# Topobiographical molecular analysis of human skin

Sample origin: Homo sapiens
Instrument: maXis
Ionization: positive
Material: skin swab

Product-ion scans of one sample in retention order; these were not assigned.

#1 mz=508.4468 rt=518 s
133.0850 | 84;
177.1111 | 81;
209.1154 | 96;
221.1367 | 66;
239.1476 | 167;
341.3422 | 56;
491.4286 | 1000;
492.4311 | 334;
493.4346 | 128;
505.3978 | 74

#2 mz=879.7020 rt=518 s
147.0479 | 81;
170.0907 | 85;
195.1071 | 145;
215.1389 | 111;
237.1097 | 90;
255.1796 | 98;
258.0141 | 107;
281.1399 | 90;
365.3059 | 98;
375.2103 | 90;
404.7460 | 98;
418.1914 | 90;
418.3581 | 90;
429.3774 | 90;
451.3496 | 1000;
451.7091 | 85;
452.3578 | 432;
453.2951 | 120;
453.3326 | 103;
454.3878 | 120;
460.8568 | 98;
469.3616 | 765;
470.3657 | 325;
483.2615 | 115;
534.3566 | 94;
575.4809 | 85;
714.6570 | 85;
718.6488 | 98;
736.5280 | 171;
747.5496 | 85;
749.4588 | 94;
758.3296 | 115;
763.3749 | 85;
876.6379 | 120;
877.2034 | 98;
877.5965 | 145

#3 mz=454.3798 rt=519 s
179.1056 | 72;
196.1337 | 90;
406.3669 | 52;
436.3770 | 1000;
437.3801 | 417;
438.3813 | 55

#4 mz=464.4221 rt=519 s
111.1117 | 41;
113.1306 | 44;
121.1012 | 44;
125.1314 | 41;
133.0854 | 76;
134.0935 | 42;
141.1649 | 44;
155.1800 | 41;
177.1091 | 44;
195.1201 | 397;
196.1255 | 59;
222.0434 | 41;
244.1784 | 48;
253.2891 | 100;
267.1471 | 46;
273.8338 | 42;
409.3546 | 41;
427.3633 | 63;
445.3652 | 44;
447.4028 | 1000;
448.4047 | 268;
449.4087 | 173

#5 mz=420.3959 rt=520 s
101.0600 | 65;
105.0704 | 68;
107.0703 | 111;
107.9623 | 122;
111.1139 | 65;
116.0570 | 74;
117.0680 | 111;
127.1478 | 68;
131.0900 | 62;
133.0854 | 355;
135.0784 | 68;
146.1138 | 65;
147.0840 | 65;
148.1250 | 68;
151.0957 | 1000;
152.0974 | 256;
171.1353 | 125;
173.0908 | 71;
191.1780 | 77;
203.1445 | 71;
217.1594 | 185;
229.1414 | 65;
235.1604 | 65;
253.2881 | 122;
270.2334 | 71;
281.1931 | 68;
337.6831 | 74;
341.3428 | 128;
351.7240 | 80;
391.7876 | 71;
395.2623 | 65;
400.2376 | 65;
401.2154 | 190;
403.3767 | 932;
404.3804 | 327;
418.1871 | 82

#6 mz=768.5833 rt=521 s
95.0870 | 90;
97.0336 | 83;
131.0881 | 146;
133.0962 | 80;
139.1079 | 83;
141.1129 | 87;
145.1014 | 194;
159.1126 | 94;
163.1490 | 104;
207.0996 | 83;
212.0877 | 87;
224.1608 | 83;
227.1384 | 80;
248.2339 | 76;
259.1969 | 80;
260.2350 | 354;
262.2242 | 90;
293.2098 | 80;
337.1039 | 118;
365.1331 | 80;
423.3380 | 101;
570.5290 | 160;
571.5433 | 97;
588.5352 | 493;
589.5377 | 292;
590.5427 | 118;
606.5349 | 97;
607.5514 | 108;
750.5834 | 1000;
751.5888 | 472;
752.5992 | 135;
753.5780 | 87;
765.5330 | 115;
766.4977 | 80;
766.5728 | 87;
768.5767 | 101

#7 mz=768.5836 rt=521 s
95.0812 | 157;
131.0877 | 107;
133.0995 | 95;
134.0982 | 95;
141.1150 | 95;
145.1015 | 103;
175.1556 | 91;
177.1320 | 91;
213.1605 | 91;
215.1751 | 99;
217.1939 | 95;
244.1723 | 103;
260.2384 | 136;
280.2738 | 107;
296.2284 | 91;
313.2119 | 91;
323.2452 | 95;
337.1026 | 165;
359.2135 | 99;
365.1313 | 103;
381.3354 | 116;
439.3714 | 95;
458.3293 | 107;
469.2408 | 107;
516.3940 | 95;
570.5156 | 112;
571.5353 | 169;
588.5330 | 624;
589.5364 | 405;
591.5228 | 128;
606.5447 | 277;
671.5117 | 99;
750.5868 | 1000;
751.5891 | 818;
752.5807 | 112;
765.5168 | 132

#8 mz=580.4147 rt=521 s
109.1028 | 98;
117.0883 | 335;
141.1154 | 98;
148.1082 | 94;
173.1562 | 135;
181.9484 | 90;
187.1421 | 94;
201.1602 | 90;
214.1576 | 105;
231.1958 | 109;
233.1774 | 113;
269.7172 | 192;
270.2172 | 154;
272.1882 | 94;
327.7576 | 105;
328.2689 | 102;
365.7849 | 90;
387.2752 | 102;
397.3840 | 98;
407.3822 | 102;
513.3038 | 90;
568.8514 | 120;
568.9311 | 413;
569.4333 | 436;
569.9343 | 244;
570.9335 | 143;
571.4109 | 248;
571.9152 | 180;
572.4144 | 113;
577.4443 | 541;
577.9464 | 1000;
578.4449 | 549

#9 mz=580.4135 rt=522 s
115.1115 | 182;
117.0899 | 135;
173.1503 | 244;
203.1615 | 70;
231.1944 | 112;
232.1891 | 156;
233.1746 | 99;
243.1782 | 174;
269.7161 | 104;
272.1968 | 138;
277.2166 | 88;
293.2140 | 88;
415.2812 | 83;
445.3062 | 88;
463.3674 | 70;
475.3482 | 73;
517.3521 | 75;
568.9337 | 270;
569.4363 | 356;
569.9371 | 205;
570.4277 | 70;
571.4064 | 356;
571.9079 | 203;
572.4233 | 145;
577.4465 | 1000;
577.9474 | 911;
578.2957 | 78;
578.4567 | 507

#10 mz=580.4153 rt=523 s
107.0853 | 141;
115.1089 | 123;
117.0894 | 114;
125.0974 | 156;
141.1089 | 102;
173.1534 | 264;
211.1333 | 114;
231.1954 | 102;
232.2021 | 111;
243.1740 | 183;
265.2477 | 144;
269.7186 | 204;
272.1892 | 123;
291.2092 | 102;
293.2109 | 105;
295.2280 | 120;
296.2303 | 120;
298.7361 | 282;
356.7768 | 138;
441.3654 | 141;
505.3347 | 141;
543.3797 | 102;
562.4817 | 108;
568.9326 | 467;
569.4359 | 395;
569.9352 | 156;
570.4329 | 93;
571.4106 | 249;
571.9109 | 111;
572.4063 | 120;
577.4434 | 1000;
577.9464 | 919;
578.4501 | 917

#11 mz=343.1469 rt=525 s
97.1041 | 50;
105.0318 | 159;
106.0407 | 45;
113.1349 | 41;
163.0739 | 1000;
164.0781 | 198;
234.0885 | 45;
279.9144 | 50;
294.1957 | 54;
327.2034 | 48;
341.2637 | 66;
341.3061 | 41

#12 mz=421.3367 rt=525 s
91.0547 | 73;
103.0565 | 83;
105.0673 | 76;
107.9677 | 73;
109.1007 | 86;
119.0842 | 129;
121.1009 | 106;
131.0800 | 139;
133.0991 | 159;
142.0719 | 79;
145.1038 | 76;
149.0233 | 159;
156.0911 | 89;
160.0957 | 79;
165.1307 | 79;
167.0781 | 76;
171.1205 | 73;
175.1082 | 73;
175.1461 | 152;
179.1407 | 79;
191.1770 | 255;
192.9911 | 73;
195.1238 | 79;
198.1386 | 79;
202.1340 | 76;
203.1481 | 79;
207.1720 | 79;
217.1580 | 1000;
218.1601 | 109;
218.1970 | 159;
219.1685 | 122;
231.1779 | 119;
233.1866 | 76;
255.2101 | 113;
359.2059 | 103;
381.1955 | 76
